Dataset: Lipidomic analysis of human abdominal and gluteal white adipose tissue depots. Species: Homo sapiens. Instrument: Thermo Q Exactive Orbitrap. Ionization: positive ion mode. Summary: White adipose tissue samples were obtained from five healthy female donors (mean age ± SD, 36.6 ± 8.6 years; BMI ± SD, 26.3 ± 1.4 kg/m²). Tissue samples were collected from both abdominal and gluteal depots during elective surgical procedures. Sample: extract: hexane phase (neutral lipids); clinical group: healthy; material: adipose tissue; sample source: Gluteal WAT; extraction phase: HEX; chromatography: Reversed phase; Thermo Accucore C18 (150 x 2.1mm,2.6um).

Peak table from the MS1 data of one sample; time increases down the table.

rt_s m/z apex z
1399 984.8959 2.5e7 1
1399 963.8354 1.3e7 1
1399 841.7636 4.6e6 1
1401 892.8341 1.8e8 1
1401 897.7889 1.7e7 1
1401 989.8515 2.1e6 1
1401 913.7635 2.0e6 1
1404 864.8017 1.5e7 1
1404 900.8020 4.6e6 1
1404 869.7578 1.8e6 1
1404 914.8557 1.8e6 1
1406 850.8244 2.1e6 1
1406 881.7586 1.7e6 -
1409 940.8695 2.1e6 1
1412 810.7917 6.2e6 1
1414 937.8196 4.4e7 1
1414 932.7688 3.6e6 1
1414 932.7887 3.5e6 1
1414 1005.8088 2.8e6 1
1414 1155.0280 1.5e6 1
1417 932.8660 5.3e8 1
1417 953.7938 4.8e6 1
1417 633.5830 1.6e6 1
1422 972.8956 7.9e6 1
1422 888.8402 7.3e6 1
1422 916.8718 2.8e6 1
1422 1129.0128 1.6e6 1
1430 906.9446 4.5e6 1
1430 906.7771 3.8e6 1
1433 906.8509 7.0e8 1
1433 911.8043 5.1e7 1
1433 927.7781 4.8e6 1
1433 605.5516 4.1e6 1
1433 979.7914 3.8e6 1
1433 607.5673 1.6e6 1
1436 862.8243 4.9e6 1
1444 890.8559 1.6e7 1
1444 895.8110 3.8e6 1
1446 946.8806 2.2e7 1
1446 951.8361 3.3e6 1
1446 974.9091 3.1e6 1
1449 880.8350 1.3e8 1
1449 986.9127 3.6e7 1
1449 918.8480 4.3e6 1
1452 885.7899 2.2e7 1
1452 1012.9278 3.3e6 1
1452 901.7631 2.5e6 1
1457 864.8403 1.3e7 1
1457 894.8495 1.1e7 1
1457 899.8046 2.5e6 -
1460 920.8654 2.7e7 1
1460 869.7954 5.3e6 1
1462 925.8207 6.8e6 1
1465 892.8333 4.4e6 1
1473 960.8967 1.1e8 1
1473 965.8508 2.6e7 1
1473 981.8244 3.5e6 1
1476 838.8232 3.1e6 1
1476 1000.9267 2.4e6 1
1478 986.9115 2.5e7 1
1478 991.8669 6.4e6 1
1478 944.9027 2.7e6 1
1489 934.8823 1.1e8 1
1489 939.8368 2.6e7 1
1489 955.8101 3.0e6 1
1500 974.9129 7.6e6 1
1500 918.8874 3.2e6 1
1500 979.8684 2.4e6 1
1500 923.8420 1.7e6 1
1502 1014.9442 4.3e6 1
1502 1019.8994 1.6e6 1
1511 908.8656 2.3e7 1
1511 913.8209 8.0e6 1
1513 948.8967 5.5e6 1
1513 892.8711 2.3e6 1
1513 953.8521 1.9e6 1
1516 881.7583 3.0e6 1
1516 879.7432 1.8e6 -
1524 988.9285 3.9e7 1
1524 993.8835 1.2e7 1
1524 1009.8573 1.5e6 1
1527 1015.9470 3.2e6 1
1538 962.9134 2.1e7 1
1538 967.8684 7.9e6 1
1549 1002.9446 2.6e6 1
1549 946.9186 1.8e6 1
1560 936.8974 2.0e6 1
1560 976.9288 1.8e6 1
1571 1016.9606 6.5e6 1
1571 1021.9158 2.7e6 1
1584 990.9447 5.1e6 1
1584 995.9001 2.1e6 1
1609 391.2851 8.8e6 -
1646 329.0057 1.6e6 -
1657 392.2884 2.4e6 -
1660 327.0786 1.6e6 -
1662 279.1597 1.7e6 -
1662 327.0087 1.6e6 -
1668 313.1440 1.6e6 1
1929 413.2671 7.9e6 1
1953 301.1416 2.0e6 1
1953 420.8858 1.8e6 -
1953 335.1259 1.7e6 -
1953 304.3004 1.6e6 1
1958 430.9144 2.2e7 1
1958 362.9266 1.5e7 1
1958 498.9020 1.5e7 1
1958 566.8895 1.2e7 1
1958 634.8768 9.8e6 1
1958 702.8643 8.4e6 1
1958 770.8517 6.5e6 1
1958 838.8391 5.4e6 1
1958 906.8264 3.7e6 1
1958 974.8142 3.0e6 -
1958 294.9393 2.9e6 -
1958 1042.8018 2.1e6 -
1961 300.8958 1.6e6 -
